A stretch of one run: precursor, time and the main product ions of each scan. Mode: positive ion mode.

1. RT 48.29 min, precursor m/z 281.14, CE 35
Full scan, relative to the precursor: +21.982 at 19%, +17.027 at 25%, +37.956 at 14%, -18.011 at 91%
262.998(100) 234.950(38) 200.067(13) 271.990(12) 239.955(7) 153.061(6) 237.249(6) 147.182(4) 177.074(4) 223.076(4) 221.171(3) 263.888(3)

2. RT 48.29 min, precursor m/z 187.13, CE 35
169.047(100) 150.924(12) 157.042(10) 108.922(9) 158.910(8) 131.038(5) 122.902(5) 128.893(3) 126.845(3) 169.868(3)

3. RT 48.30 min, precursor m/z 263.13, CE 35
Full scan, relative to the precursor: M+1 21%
245.164(100) 233.072(71) 135.014(11) 227.162(6) 215.126(5) 199.031(4) 219.180(3)

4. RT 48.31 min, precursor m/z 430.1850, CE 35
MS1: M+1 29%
327.250(100) 326.137(94) 413.145(15) 298.181(11) 412.320(9) 278.225(8) 190.069(7) 280.220(6) 354.259(4) 299.260(4) 281.121(4) 161.991(4) 365.996(3) 250.154(3)

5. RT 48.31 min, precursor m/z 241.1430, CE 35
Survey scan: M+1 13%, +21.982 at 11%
224.045(100) 198.123(57) 206.145(38) 180.132(16) 197.217(15) 178.067(15) 166.981(9) 168.019(9) 137.121(7) 165.984(7) 195.887(7) 150.025(7) 139.978(6) 164.129(6)

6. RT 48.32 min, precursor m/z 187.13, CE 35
168.989(100) 151.105(21) 109.035(15) 157.073(11) 159.118(9) 144.965(5) 145.912(5) 143.131(4)

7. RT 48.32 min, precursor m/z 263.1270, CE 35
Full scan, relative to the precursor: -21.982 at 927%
245.073(100) 233.043(79) 227.089(13) 235.061(12) 135.023(7) 215.250(5) 148.975(5) 219.061(4) 147.150(3)

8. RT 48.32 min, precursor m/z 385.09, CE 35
367.081(100) 295.038(77) 325.037(65) 276.871(40) 366.390(36) 348.880(35) 259.047(22) 336.970(10) 331.088(8) 264.978(6) 340.962(5) 339.273(4) 367.914(4) 191.167(3)

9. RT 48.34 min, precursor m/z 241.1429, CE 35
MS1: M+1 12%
224.101(100) 198.049(44) 206.088(41) 180.016(15) 197.207(13) 214.200(12) 138.088(11) 178.005(10) 168.173(9) 183.976(6) 154.043(5) 164.174(5) 157.095(4) 165.057(4)

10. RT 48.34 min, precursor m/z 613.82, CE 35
595.510(100) 451.518(86) 596.357(62) 567.266(51) 569.037(44) 371.082(37) 452.527(36) 484.381(30) 498.460(26) 395.313(23) 585.205(21) 576.955(20) 356.096(20) 573.212(19)

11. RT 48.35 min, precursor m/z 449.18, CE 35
431.231(100) 359.165(82) 287.120(61) 430.236(43) 432.160(24) 389.236(21) 419.313(15) 366.264(13) 329.245(13) 360.290(10) 368.047(9) 439.796(7) 412.442(7) 420.291(7)

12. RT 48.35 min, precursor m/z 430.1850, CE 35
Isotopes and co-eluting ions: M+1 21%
327.296(100) 326.231(99) 190.138(13) 298.246(12) 413.290(12) 278.327(11) 354.367(10) 296.222(10) 280.325(9) 366.265(9) 161.982(7) 281.263(7) 191.081(7) 367.242(6)

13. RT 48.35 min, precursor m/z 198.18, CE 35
180.063(100) 97.075(58) 82.919(32) 114.123(25) 121.012(24) 110.977(20) 106.997(20) 163.098(19) 99.980(16) 181.131(14) 125.024(13) 168.035(13) 128.070(12) 157.034(12)

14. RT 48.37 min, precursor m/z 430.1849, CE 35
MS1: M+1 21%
326.123(100) 327.254(54) 190.023(16) 298.228(10) 280.143(8) 278.197(7) 412.257(7) 296.245(7) 413.220(6) 354.179(6) 297.197(6) 308.315(4) 348.338(4) 366.252(4)

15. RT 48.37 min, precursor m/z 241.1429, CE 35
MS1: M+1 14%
224.115(100) 198.107(42) 206.137(39) 179.975(20) 168.106(19) 138.072(14) 197.198(13) 154.071(10) 166.135(8) 137.100(8) 214.189(7) 177.964(6) 165.091(5) 141.103(5)

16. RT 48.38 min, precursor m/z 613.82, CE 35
595.172(100) 596.307(88) 578.153(69) 468.334(59) 430.284(39) 438.346(37) 524.124(23) 451.491(22) 470.668(21) 452.386(21) 495.309(18) 565.470(18) 601.406(18) 306.920(18)

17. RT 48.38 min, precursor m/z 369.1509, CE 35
351.183(100) 207.131(36) 309.260(32) 279.063(16) 350.387(12) 333.120(9) 327.259(8) 249.062(7) 352.054(5) 281.213(4) 255.134(3) 303.060(3) 338.059(3)

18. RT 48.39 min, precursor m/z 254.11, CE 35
236.056(100) 179.051(82) 208.169(55) 151.046(5)

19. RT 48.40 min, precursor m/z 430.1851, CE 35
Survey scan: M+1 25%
326.148(100) 190.075(12) 298.309(9) 412.130(8) 280.166(8) 278.208(7) 366.235(6) 354.295(6) 296.171(5) 348.338(4) 384.226(4) 394.136(3)

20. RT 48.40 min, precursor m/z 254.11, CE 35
236.021(100) 178.986(92) 208.132(51) 151.077(5)

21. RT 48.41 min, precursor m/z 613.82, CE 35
595.016(100) 596.229(84) 450.309(40) 468.321(37) 411.302(30) 365.224(30) 158.903(26) 599.467(22) 388.367(21) 487.167(20) 523.625(20) 597.268(20) 467.044(19) 561.135(18)

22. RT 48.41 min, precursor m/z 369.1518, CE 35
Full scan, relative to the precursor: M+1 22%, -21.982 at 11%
351.180(100) 207.053(38) 309.286(24) 279.096(17) 327.205(13) 303.223(8) 307.312(7) 352.305(6) 341.177(6) 288.193(4) 323.081(4) 359.801(3) 281.279(3) 322.400(3)

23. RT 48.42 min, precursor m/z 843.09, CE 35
781.273(100) 825.378(89) 547.133(88) 607.487(68) 824.163(64) 680.168(35) 311.299(32) 722.117(30)

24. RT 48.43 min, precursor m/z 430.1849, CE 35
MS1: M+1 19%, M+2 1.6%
326.244(100) 189.961(14) 298.329(10) 412.376(10) 354.386(7) 280.068(7) 278.233(7) 297.684(6) 366.132(5) 310.205(5) 327.309(5) 296.313(5) 308.193(4) 384.226(4)

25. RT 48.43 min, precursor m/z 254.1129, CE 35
236.044(100) 179.087(81) 208.165(59) 151.035(7)

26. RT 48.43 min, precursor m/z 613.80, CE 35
595.253(100) 596.546(64) 450.208(41) 551.428(30) 430.106(28) 567.443(27) 523.074(23) 536.570(23) 367.116(22) 570.438(20) 487.937(19) 552.224(16) 313.266(14) 482.509(14)

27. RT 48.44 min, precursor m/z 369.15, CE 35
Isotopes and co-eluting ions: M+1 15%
351.136(100) 279.266(29) 309.085(27) 207.027(25) 333.218(8) 327.199(6) 360.107(5) 339.147(4) 307.140(3) 325.249(3) 185.027(3)

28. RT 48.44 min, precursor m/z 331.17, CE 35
313.202(100) 314.128(23) 295.328(19) 284.987(16) 169.168(15) 252.928(14) 321.906(12) 187.031(8) 277.085(6) 296.205(6) 203.213(5) 236.063(4) 270.922(4) 256.079(4)

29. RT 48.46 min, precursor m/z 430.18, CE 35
326.144(100) 190.013(12) 298.298(10) 280.175(9) 366.280(7) 412.363(7) 384.283(6) 278.116(6) 354.242(6) 296.132(5) 348.213(5) 394.390(4) 327.302(4) 308.180(4)

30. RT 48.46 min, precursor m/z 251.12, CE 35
233.107(100)

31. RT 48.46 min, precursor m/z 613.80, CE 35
494.959(100) 400.483(64) 535.254(42) 310.169(39) 586.479(27)

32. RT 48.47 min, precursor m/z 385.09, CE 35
367.257(100) 294.899(93) 325.122(48) 349.118(37) 276.862(33) 344.014(10) 264.933(8) 339.238(8) 259.059(6) 286.219(6) 306.818(5) 223.030(3)

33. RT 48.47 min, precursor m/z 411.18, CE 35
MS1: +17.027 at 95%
393.191(100) 394.271(7) 249.064(6) 375.086(4) 320.892(3) 291.282(3) 353.285(3)

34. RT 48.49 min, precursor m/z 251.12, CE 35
233.098(100)

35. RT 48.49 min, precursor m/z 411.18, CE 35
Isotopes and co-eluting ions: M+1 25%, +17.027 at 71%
393.315(100) 394.307(8) 321.237(7) 375.202(6) 313.075(5) 351.368(5) 358.652(4) 198.121(3) 272.205(3)

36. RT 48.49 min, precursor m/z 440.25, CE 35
423.175(100) 294.841(62) 422.274(49) 258.854(30) 387.257(28) 403.925(20) 359.119(16) 308.015(10) 296.218(9) 145.046(8) 162.838(8) 285.906(7) 237.210(7) 320.319(7)

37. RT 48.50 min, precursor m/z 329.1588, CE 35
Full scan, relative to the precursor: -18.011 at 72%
313.148(100) 169.115(44) 322.085(12) 186.970(11) 264.896(10) 302.975(9) 144.938(8) 296.300(7) 111.848(5) 151.177(5) 226.118(5) 308.281(4) 260.947(4) 252.751(4)

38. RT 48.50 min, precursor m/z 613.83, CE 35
595.333(100) 596.240(42) 583.825(34) 568.997(33) 450.742(32) 452.511(30) 451.454(24) 604.249(17) 570.580(15) 437.444(15) 585.589(15) 521.244(13) 606.305(13) 248.294(13)

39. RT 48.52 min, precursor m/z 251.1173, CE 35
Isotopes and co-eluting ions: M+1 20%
233.093(100)

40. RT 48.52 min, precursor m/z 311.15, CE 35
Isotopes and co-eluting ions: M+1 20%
293.174(100) 184.932(11) 275.184(5) 166.994(5) 127.067(4)

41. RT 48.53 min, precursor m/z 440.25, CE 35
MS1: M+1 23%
423.098(100) 294.940(91) 258.944(42) 422.193(26) 405.051(23) 387.069(19) 421.456(17) 276.812(14) 243.112(12) 241.041(11) 404.151(10) 217.083(9) 162.799(7) 395.669(6)

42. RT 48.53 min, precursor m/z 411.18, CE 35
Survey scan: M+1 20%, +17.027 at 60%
393.135(100) 321.245(15) 351.282(5) 323.390(4) 291.117(4) 317.361(3)

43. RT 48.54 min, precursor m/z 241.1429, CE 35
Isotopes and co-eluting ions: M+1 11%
223.077(100) 197.004(57) 205.072(43) 167.151(20) 137.029(15) 179.148(15) 152.984(11) 127.042(8) 140.991(7) 165.104(6) 150.882(6) 177.059(6) 195.043(5) 130.873(5)

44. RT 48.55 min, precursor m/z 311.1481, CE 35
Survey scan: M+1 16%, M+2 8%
293.054(100) 184.833(8) 167.052(6) 126.853(6) 275.109(4)

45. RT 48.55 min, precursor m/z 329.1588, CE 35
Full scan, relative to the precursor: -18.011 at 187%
311.259(100) 166.985(49) 293.057(16) 185.003(12) 252.929(12) 250.962(10) 126.947(9) 275.078(9) 282.958(7) 183.087(7) 312.144(7) 108.896(6) 285.229(5) 263.134(4)

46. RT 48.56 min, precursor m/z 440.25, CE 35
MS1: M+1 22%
294.927(100) 423.263(88) 422.393(49) 258.876(38) 405.241(18) 387.133(14) 273.126(12) 240.961(12) 217.033(11) 162.922(11) 404.367(10) 243.096(10) 277.050(7) 394.067(6)

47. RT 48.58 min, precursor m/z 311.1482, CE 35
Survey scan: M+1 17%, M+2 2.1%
293.200(100) 185.036(14) 166.955(13) 126.988(9) 275.200(3) 265.173(3)

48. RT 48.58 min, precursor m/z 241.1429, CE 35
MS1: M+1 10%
223.132(100) 197.054(34) 205.082(34) 179.142(22) 167.027(21) 177.141(10) 136.966(10) 156.973(9) 140.913(8) 123.071(6) 209.014(5) 183.173(5) 151.082(5) 127.065(5)

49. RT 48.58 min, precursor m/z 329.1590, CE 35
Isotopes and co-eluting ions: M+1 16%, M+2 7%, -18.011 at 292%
311.209(100) 166.997(37) 293.131(12) 253.032(11) 185.006(10) 312.136(9) 126.952(6) 283.129(6) 183.036(5) 108.936(5) 250.809(4) 285.330(4) 255.284(3) 201.123(3)

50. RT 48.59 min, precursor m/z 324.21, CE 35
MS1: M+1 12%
268.135(100) 212.171(3)

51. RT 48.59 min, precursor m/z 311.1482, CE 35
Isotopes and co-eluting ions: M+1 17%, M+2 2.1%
293.976(100) 167.891(10) 271.094(8) 222.032(6) 266.227(5) 263.924(4) 107.012(4) 241.791(3)

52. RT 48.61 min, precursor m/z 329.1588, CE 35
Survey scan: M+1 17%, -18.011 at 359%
311.201(100) 166.934(42) 262.294(19) 263.168(17) 182.990(15) 293.044(14) 312.303(14) 275.048(13) 185.052(12) 319.975(11) 253.047(10) 314.208(6) 197.048(6) 164.975(6)

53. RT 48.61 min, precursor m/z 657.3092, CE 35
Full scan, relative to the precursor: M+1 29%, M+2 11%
621.283(100) 639.328(55) 311.004(32) 454.837(23) 437.202(21) 455.487(16) 597.233(14) 293.054(13) 404.118(9) 419.162(8) 611.311(7) 423.349(6) 473.347(6) 219.145(5)

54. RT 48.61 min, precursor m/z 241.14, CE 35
223.085(100) 205.076(36) 197.062(29) 179.102(14) 167.004(12) 209.140(11) 137.081(7) 177.104(7) 127.005(7) 183.222(7) 153.054(7) 139.144(6) 155.033(5) 195.155(3)

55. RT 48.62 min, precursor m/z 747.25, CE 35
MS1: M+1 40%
401.180(100) 729.210(25) 687.134(15) 711.152(11) 584.938(8) 341.078(8) 383.282(5) 353.006(4) 311.228(4) 706.061(4)

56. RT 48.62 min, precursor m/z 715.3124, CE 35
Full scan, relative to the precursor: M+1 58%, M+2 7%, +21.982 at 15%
369.337(100) 697.276(74) 679.311(19) 692.891(18) 655.383(17) 633.353(16) 323.400(10) 660.054(9) 514.519(6) 566.746(6) 320.934(6) 553.050(5) 382.319(4) 567.419(4)

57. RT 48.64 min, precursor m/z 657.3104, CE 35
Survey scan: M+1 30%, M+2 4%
621.214(100) 310.987(96) 639.120(79) 455.137(74) 293.024(58) 436.866(30) 419.122(23) 495.230(13) 424.982(13) 597.403(12) 640.202(12) 407.412(10) 473.060(9) 401.244(7)

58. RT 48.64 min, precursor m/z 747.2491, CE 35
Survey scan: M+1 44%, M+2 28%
401.155(100) 729.192(28) 687.197(11) 585.016(9) 383.205(8) 710.991(5) 341.127(5) 311.106(4) 668.848(3)

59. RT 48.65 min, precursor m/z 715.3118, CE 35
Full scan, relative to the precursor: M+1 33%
369.100(100) 655.233(49) 553.296(37) 696.773(35) 697.604(22) 705.700(15) 669.439(14) 679.100(13) 701.048(12) 443.110(11) 596.566(9) 541.635(9) 610.319(9) 521.883(9)

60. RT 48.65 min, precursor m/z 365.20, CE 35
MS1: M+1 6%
347.277(100) 330.102(32) 348.263(28) 274.926(21) 355.660(12) 356.421(7) 336.973(7) 203.057(7) 329.267(7) 318.989(7) 321.232(6) 229.210(5) 235.275(5) 257.170(5)

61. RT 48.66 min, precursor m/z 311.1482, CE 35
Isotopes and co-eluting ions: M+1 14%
294.074(100) 166.882(7) 266.187(7) 295.092(7) 284.144(7) 184.905(6) 168.132(6) 276.258(6) 185.951(6) 224.243(5) 271.178(4) 214.216(3) 296.233(3)

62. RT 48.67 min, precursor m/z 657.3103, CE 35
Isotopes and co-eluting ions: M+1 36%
621.290(100) 639.161(56) 455.156(53) 311.042(40) 293.206(35) 603.340(19) 437.196(17) 612.344(13) 495.388(11) 597.275(8) 453.929(7) 640.775(6) 610.925(6) 419.196(5)

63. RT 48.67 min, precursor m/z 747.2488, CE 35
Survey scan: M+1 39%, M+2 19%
401.060(100) 687.224(19) 729.148(15) 711.052(10) 311.157(7) 584.925(7) 383.134(5) 353.042(5) 669.223(5) 341.223(5) 693.104(4) 239.056(3)

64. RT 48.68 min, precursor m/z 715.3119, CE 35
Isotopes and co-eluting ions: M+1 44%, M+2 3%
655.091(100) 369.103(82) 697.422(48) 696.353(37) 447.373(14) 655.728(9) 596.460(9) 453.188(9) 656.935(8) 580.448(8) 706.672(7) 679.242(7) 612.582(7) 340.805(6)

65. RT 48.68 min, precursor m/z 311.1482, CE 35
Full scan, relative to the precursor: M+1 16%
294.105(100) 167.878(8) 186.023(7) 185.064(6) 167.115(6) 266.130(5) 295.100(3) 253.314(3) 254.240(3)

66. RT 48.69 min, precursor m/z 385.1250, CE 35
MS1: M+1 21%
367.050(100) 295.003(51) 276.988(32) 325.195(31) 349.089(26) 366.287(10) 259.074(7) 311.032(7) 223.149(6) 306.910(5) 352.187(5) 337.111(5) 318.803(4) 348.284(4)

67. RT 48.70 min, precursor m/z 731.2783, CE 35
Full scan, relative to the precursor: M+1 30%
671.148(100) 385.194(76) 569.041(41) 713.355(36) 701.251(10) 712.024(10) 721.974(9) 611.315(7) 653.678(6) 695.371(6) 653.057(6) 683.051(6) 551.202(5) 355.018(5)

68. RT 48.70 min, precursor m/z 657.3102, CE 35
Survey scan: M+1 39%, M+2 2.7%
622.258(100) 640.275(61) 598.036(16) 312.045(14) 420.307(12) 482.421(11) 455.044(11) 293.978(10) 523.418(8) 604.385(8) 456.047(7) 310.965(7) 292.993(6) 438.520(6)

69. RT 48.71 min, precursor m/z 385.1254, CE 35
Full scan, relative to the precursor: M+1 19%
367.209(100) 325.081(71) 295.082(53) 276.877(29) 349.048(27) 330.925(10) 337.174(7) 259.159(6) 306.844(5) 266.937(5) 339.177(4)

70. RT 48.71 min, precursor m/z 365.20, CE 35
330.271(100) 347.187(98) 312.113(44) 348.333(24) 163.061(21) 274.841(17) 311.271(16) 227.002(14) 202.989(12) 355.875(7) 322.148(6) 345.181(5) 302.915(5) 130.971(4)

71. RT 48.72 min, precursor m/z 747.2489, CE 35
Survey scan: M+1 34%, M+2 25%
402.192(100) 401.141(86) 730.335(49) 688.133(38) 712.273(27) 586.010(10) 720.523(9) 729.651(8) 670.201(8) 694.037(7) 700.576(6) 627.872(5) 711.146(5) 311.059(4)

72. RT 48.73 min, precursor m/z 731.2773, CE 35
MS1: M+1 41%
671.353(100) 385.254(62) 569.178(49) 713.291(40) 701.322(14) 653.191(10) 355.070(9) 551.296(6) 695.276(6) 367.129(6) 670.752(5) 641.191(4) 611.195(4) 539.211(3)

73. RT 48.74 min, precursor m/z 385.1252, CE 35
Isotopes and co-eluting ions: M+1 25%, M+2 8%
367.061(100) 294.964(52) 325.056(42) 348.960(22) 276.976(18) 353.188(8) 352.423(7) 294.227(5) 336.928(5) 368.365(5) 288.148(3) 250.241(3) 318.944(3) 341.376(3)

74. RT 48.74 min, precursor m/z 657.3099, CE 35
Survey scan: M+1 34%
622.162(100) 572.813(52) 640.313(49) 311.937(40) 425.862(32) 496.294(29) 631.172(25) 437.506(24) 438.230(23) 293.275(21) 311.202(19) 623.572(19) 641.250(18) 604.558(13)

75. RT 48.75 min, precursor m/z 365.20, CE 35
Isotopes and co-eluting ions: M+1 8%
330.160(100) 347.258(90) 299.245(27) 312.072(27) 346.308(26) 348.090(23) 202.971(19) 329.186(17) 275.184(17) 319.361(13) 327.397(10) 232.112(10) 301.175(9) 221.059(7)

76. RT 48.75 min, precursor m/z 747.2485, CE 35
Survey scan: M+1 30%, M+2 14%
401.169(100) 402.221(85) 730.190(26) 688.395(25) 585.966(19) 704.766(11) 622.180(11) 383.139(10) 712.224(10) 700.529(9) 585.211(7) 670.293(7) 528.325(5) 341.313(4)

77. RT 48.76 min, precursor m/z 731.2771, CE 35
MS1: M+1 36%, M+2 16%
671.418(100) 385.114(71) 569.055(43) 701.355(39) 695.274(34) 713.248(32) 639.985(22) 551.111(20) 653.486(14) 407.471(11) 481.736(7) 610.903(6) 683.492(5) 472.134(3)

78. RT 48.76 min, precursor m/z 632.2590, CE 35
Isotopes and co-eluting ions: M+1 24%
470.290(100) 452.302(16) 614.221(6)

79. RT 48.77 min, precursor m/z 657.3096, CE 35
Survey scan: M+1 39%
622.316(100) 640.372(38) 456.246(18) 448.336(15) 628.499(14) 598.172(13) 436.995(13) 312.199(12) 648.993(11) 421.460(11) 639.754(11) 495.336(10) 567.958(9) 639.041(8)

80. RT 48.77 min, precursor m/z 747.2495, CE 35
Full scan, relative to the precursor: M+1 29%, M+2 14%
401.166(100) 402.197(86) 730.317(44) 712.106(35) 688.131(18) 585.884(15) 687.254(11) 341.060(11) 670.279(10) 584.994(9) 311.027(9) 383.200(7) 384.052(7) 729.232(6)

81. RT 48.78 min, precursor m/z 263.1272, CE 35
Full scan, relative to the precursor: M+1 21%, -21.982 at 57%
164.908(100) 245.076(98) 205.091(67) 203.048(27) 167.136(18) 227.118(18) 233.102(15) 217.039(13) 235.096(9) 149.186(5) 173.179(5) 147.085(4) 221.191(4) 169.145(4)

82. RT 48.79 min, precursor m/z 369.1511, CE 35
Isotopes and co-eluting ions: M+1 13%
351.265(100) 309.216(31) 279.147(22) 321.249(15) 339.222(8) 207.179(5)

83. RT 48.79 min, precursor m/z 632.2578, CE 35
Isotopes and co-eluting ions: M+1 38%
470.366(100) 452.309(12)

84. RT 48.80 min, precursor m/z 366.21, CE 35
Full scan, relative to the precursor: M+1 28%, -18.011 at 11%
331.014(100) 313.254(43) 204.105(19) 330.331(18) 348.165(10) 349.236(10) 357.172(8) 357.804(4) 325.053(4) 310.373(4) 279.262(3)

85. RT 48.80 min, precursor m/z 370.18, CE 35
352.174(100) 334.166(19) 269.150(19) 185.958(19) 310.142(16) 353.294(12) 280.225(11) 322.172(7) 167.901(7) 340.203(5) 326.391(4)

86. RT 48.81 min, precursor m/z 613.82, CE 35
595.232(100) 596.535(70) 595.906(48) 565.631(25) 450.531(24) 577.937(23) 601.644(20) 433.224(17) 286.073(15) 532.373(13) 553.243(13) 584.226(13) 420.400(12) 523.418(12)

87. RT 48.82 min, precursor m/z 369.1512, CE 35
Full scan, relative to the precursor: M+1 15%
351.189(100) 279.200(36) 309.200(29) 339.206(14) 321.184(11) 207.060(5) 333.234(4)

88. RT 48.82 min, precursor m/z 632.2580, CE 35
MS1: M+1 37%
470.306(100) 452.311(14)

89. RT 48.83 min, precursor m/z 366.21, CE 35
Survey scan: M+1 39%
331.013(100) 313.135(49) 330.362(10) 348.015(7) 349.079(6) 325.027(6) 204.044(5) 357.255(3)

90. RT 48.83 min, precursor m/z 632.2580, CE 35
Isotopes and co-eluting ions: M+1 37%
471.357(100) 470.242(61) 453.348(12) 452.447(6) 615.354(5) 614.015(3)

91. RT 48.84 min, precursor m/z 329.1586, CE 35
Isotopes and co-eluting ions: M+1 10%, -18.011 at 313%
313.224(100) 295.163(25) 186.972(20) 314.072(14) 168.997(12) 285.073(12) 264.866(9) 322.197(8) 241.169(8) 250.142(7) 289.077(7) 178.892(6) 267.183(5) 303.239(5)

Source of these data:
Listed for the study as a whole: food metagenome, blank sample
Mass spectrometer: LTQ-FT (Thermo Fisher Scientific)
Sample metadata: organism: food metagenome; food: Honey
Project: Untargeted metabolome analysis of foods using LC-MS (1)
